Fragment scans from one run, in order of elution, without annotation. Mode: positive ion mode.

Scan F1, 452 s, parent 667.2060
above 10% of base peak | 67.0639; 113.1045; 145.0296; 157.0604; 170.0196; 180.0438; 232.2088; 321.0563; 322.8570; 333.9032; 529.2505; 635.1822; 667.2082

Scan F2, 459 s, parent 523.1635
above 10% of base peak | 491.1386; 523.1671
below 10% | 63.9837; 100.9014; 102.0510; 102.9885; 148.0775; 173.9196; 185.0432; 257.8708; 312.9171; 370.3081; 389.1092

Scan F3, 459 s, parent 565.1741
above 10% of base peak | 533.1483; 565.1738
below 10% | 149.9275; 181.0637; 311.7463; 313.9485; 379.3585; 562.0491

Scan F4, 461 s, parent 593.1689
above 10% of base peak | 491.1414; 593.1680
below 10% | 94.9097; 96.0890; 114.9264; 189.9010; 203.7703; 283.7544; 395.8825; 414.8709

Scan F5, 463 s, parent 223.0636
above 10% of base peak | 173.5211
below 10% | 50.7403; 61.6606; 70.3812; 84.0815; 85.7697; 134.2330; 176.6437

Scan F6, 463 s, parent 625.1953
above 10% of base peak | 63.9566; 83.0621; 88.9388; 151.8453; 158.9293; 176.9173; 249.2175; 320.2052; 339.2359; 367.9175; 396.0369; 428.8318; 467.0682; 524.3881; 572.9177; 593.1696; 594.1792; 625.2008

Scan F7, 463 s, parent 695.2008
above 10% of base peak | 296.1603; 303.0233; 593.1784; 626.3524; 695.2004
below 10% | 57.8939; 71.0831; 115.9410; 212.0924; 532.3088

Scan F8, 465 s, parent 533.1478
above 10% of base peak | 51.0046; 95.0443; 232.0880; 299.8936; 309.0486; 475.8932; 533.1537

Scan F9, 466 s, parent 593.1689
above 10% of base peak | 491.1404; 593.1702
below 10% | 170.1259; 193.8183; 305.2328; 431.1214

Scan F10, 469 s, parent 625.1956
above 10% of base peak | 166.2062; 169.9809; 303.3473; 305.1212; 365.7261; 400.7952; 593.1757; 625.2004

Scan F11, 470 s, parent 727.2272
above 10% of base peak | 85.8713; 89.9781; 93.9383; 149.1101; 272.0310; 364.9707; 564.6746; 629.1163; 695.2042; 727.2315

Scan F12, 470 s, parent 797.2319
above 10% of base peak | 134.1176; 234.9206; 383.3753; 416.7851; 445.3448; 797.2405

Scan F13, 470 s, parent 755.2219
above 10% of base peak | 59.0898; 88.0522; 100.0209; 125.9463; 129.8420; 425.0421; 425.6920; 755.2283

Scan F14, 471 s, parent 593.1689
above 10% of base peak | 155.8109; 327.8106; 353.0895; 491.1391; 593.1694
below 10% | 364.1924; 396.7433

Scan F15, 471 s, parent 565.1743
above 10% of base peak | 51.9313; 70.9161; 86.8668; 186.9272; 230.2701; 263.8576; 384.3787; 448.3971; 533.1483; 565.1806
below 10% | 530.2123

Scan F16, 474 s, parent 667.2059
above 10% of base peak | 70.0908; 87.0507; 92.0565; 127.0322; 260.9276; 316.8486; 356.7283; 388.3937; 410.4070; 510.8032; 635.1808; 667.2114

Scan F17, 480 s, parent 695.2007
above 10% of base peak | 93.9417; 215.8181; 235.9763; 479.3767; 695.2032

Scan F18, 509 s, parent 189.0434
above 10% of base peak | 84.9605
below 10% | 54.9912; 120.0055; 139.9280; 144.1578; 175.1287

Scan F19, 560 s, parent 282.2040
above 10% of base peak | 134.0976; 250.1779
below 10% | 75.9758; 79.9875; 221.0651

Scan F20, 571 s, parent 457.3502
above 10% of base peak | 457.3507
below 10% | 58.0410; 60.9274; 137.9500; 160.1132; 274.6968; 391.9176; 445.9992

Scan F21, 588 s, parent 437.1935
above 10% of base peak | 303.1205; 437.1975
below 10% | 83.0626; 90.9774; 137.0918

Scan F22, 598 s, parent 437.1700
above 10% of base peak | 90.9773; 303.1225; 437.1726
below 10% | 71.0092; 115.8545; 163.8548; 184.8824; 269.2040; 293.2439; 374.6540; 383.4467; 430.9831

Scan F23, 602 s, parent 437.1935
above 10% of base peak | 52.0216; 90.9774; 312.2025; 330.0884; 383.7243; 437.1969

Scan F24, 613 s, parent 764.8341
above 10% of base peak | 90.9775; 220.9354; 288.9225
below 10% | 71.1027; 103.9203; 197.1712; 200.0034; 226.9530; 266.2495; 301.2962; 347.1411; 617.1509

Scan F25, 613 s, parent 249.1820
above 10% of base peak | 84.9604; 98.9761; 107.9043; 111.1043; 166.1859; 183.8169; 192.9125; 193.1232

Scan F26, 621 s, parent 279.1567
above 10% of base peak | 80.9482; 84.9605; 149.0235; 158.9292; 176.9392; 201.0465; 219.0573
below 10% | 92.0835; 102.0892; 107.0614; 138.0259; 148.0988; 150.0278; 186.9240; 204.9347; 232.9299; 250.9408

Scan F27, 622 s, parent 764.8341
above 10% of base peak | 90.9776; 220.9348; 288.9224
below 10% | 71.0282; 141.1030; 149.1033; 158.9653; 226.9530; 384.3552; 411.2627; 733.4552

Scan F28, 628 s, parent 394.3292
above 10% of base peak | 134.0974; 161.8667; 226.1223; 365.3034; 394.3253

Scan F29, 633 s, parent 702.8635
above 10% of base peak | 90.9775; 158.9645; 226.9517
below 10% | 61.9220; 74.8908; 146.8979; 179.7860; 220.9357; 288.9242; 317.8990; 359.2131

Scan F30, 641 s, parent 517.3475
above 10% of base peak | 90.9774; 309.2065; 449.3603; 450.3681
below 10% | 70.0617; 89.9224; 112.9283; 120.9068; 122.1478; 142.9179; 230.1186; 318.1572; 384.6896; 408.2065; 458.8756

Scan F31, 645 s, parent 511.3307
above 10% of base peak | 185.0124; 203.0230; 221.0335; 325.1691; 343.1798
below 10% | 90.9769; 217.0388; 344.1833; 357.1953; 361.1896

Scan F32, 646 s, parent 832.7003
above 10% of base peak | 288.9225; 360.3242; 406.3297
below 10% | 90.9773; 220.9367; 226.9533; 361.3307; 407.3338; 449.3641

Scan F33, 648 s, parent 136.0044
above 10% of base peak | 84.9600; 88.9915; 107.0019
below 10% | 61.0539; 89.9633; 91.0550; 102.9712; 109.0116; 121.0176; 125.0125

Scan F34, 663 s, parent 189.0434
above 10% of base peak | 84.9600; 102.9710
below 10% | 91.0351; 92.9502; 105.0708

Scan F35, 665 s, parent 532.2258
above 10% of base peak | 358.3083; 360.3273; 376.3217
below 10% | 60.9124; 63.9516; 95.0862; 97.0158; 111.1007; 214.2200; 233.7957; 447.2634

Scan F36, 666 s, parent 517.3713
above 10% of base peak | 517.3717
below 10% | 62.9593; 90.9774; 158.9649; 160.9112; 239.1966; 309.8676; 437.2787; 449.3644

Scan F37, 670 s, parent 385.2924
above 10% of base peak | 185.0136; 199.0279; 217.0385; 235.0497; 385.2928
below 10% | 68.0615; 91.9582; 95.0861; 108.1095; 142.1184; 203.0246; 218.1635; 231.0440; 231.0552; 281.7057

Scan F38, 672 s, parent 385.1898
above 10% of base peak | 185.0125; 199.0297; 203.0244; 217.0387; 235.0491
below 10% | 70.9214; 85.1014; 198.8643; 333.7268

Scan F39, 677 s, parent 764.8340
above 10% of base peak | 90.9775; 220.9345; 288.9221
below 10% | 53.9109; 100.9340; 141.1488; 145.0875; 161.0410; 161.9694; 187.9550; 309.8464; 418.8835; 444.3370; 504.9360; 518.8700; 527.5153

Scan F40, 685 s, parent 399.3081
above 10% of base peak | 399.3085
below 10% | 66.0330; 70.9082; 77.0499; 108.1155; 171.2161; 217.1062; 226.8637; 321.2108

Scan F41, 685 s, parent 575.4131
above 10% of base peak | 575.4139
below 10% | 63.9341; 67.0738; 69.8960; 88.0627; 90.9771; 112.1297; 123.8626; 220.9360; 370.6616; 400.7220; 423.0695

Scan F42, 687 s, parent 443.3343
above 10% of base peak | 443.3347
below 10% | 90.9770; 146.9134

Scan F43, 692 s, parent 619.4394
above 10% of base peak | 619.4403
below 10% | 90.9771; 220.9365; 226.9041; 259.1857; 266.9741; 288.9225; 464.4931; 576.1037

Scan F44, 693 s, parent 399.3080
above 10% of base peak | 399.3085
below 10% | 78.9981; 102.9607; 145.8428; 321.2106; 339.2217; 340.6979

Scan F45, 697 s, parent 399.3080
above 10% of base peak | 399.3084
below 10% | 59.9422; 80.9487; 85.0921; 96.9735; 108.9904; 158.0086; 247.0035; 321.2124; 331.1925; 339.2228; 362.2277

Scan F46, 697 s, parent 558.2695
above 10% of base peak | 90.9775; 220.9361
below 10% | 67.0633; 82.9242; 85.0410; 128.0384; 220.9253; 250.1587; 307.9328; 370.7915; 477.9886

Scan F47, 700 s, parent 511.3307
above 10% of base peak | 90.9774; 185.0133; 203.0229; 221.0352; 325.1716; 343.1798
below 10% | 51.0653; 51.9303; 67.9072; 112.9666; 183.1277; 294.8822

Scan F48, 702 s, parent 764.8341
above 10% of base peak | 90.9774; 172.0877; 220.9361; 288.9224; 357.1508; 361.0644; 562.4181

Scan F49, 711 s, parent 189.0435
above 10% of base peak | 84.9604
below 10% | 99.0505; 102.9715; 103.8738; 136.0151; 162.0843; 174.8466

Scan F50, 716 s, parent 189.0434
above 10% of base peak | 84.9605; 173.5173; 173.5263
below 10% | 50.9238; 53.4924; 64.2981; 69.7769; 81.4714; 88.1621; 90.8127; 132.7479; 147.2630; 162.7486; 175.6961

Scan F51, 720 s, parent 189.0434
above 10% of base peak | 84.9600; 102.9710
below 10% | 51.9912; 59.9911; 78.9202; 136.1523; 150.8046; 170.0271

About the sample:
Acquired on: Thermo Fusion
Run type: standard
Material: metabolite standards
Project: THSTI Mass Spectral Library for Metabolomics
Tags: metabolomics, standards
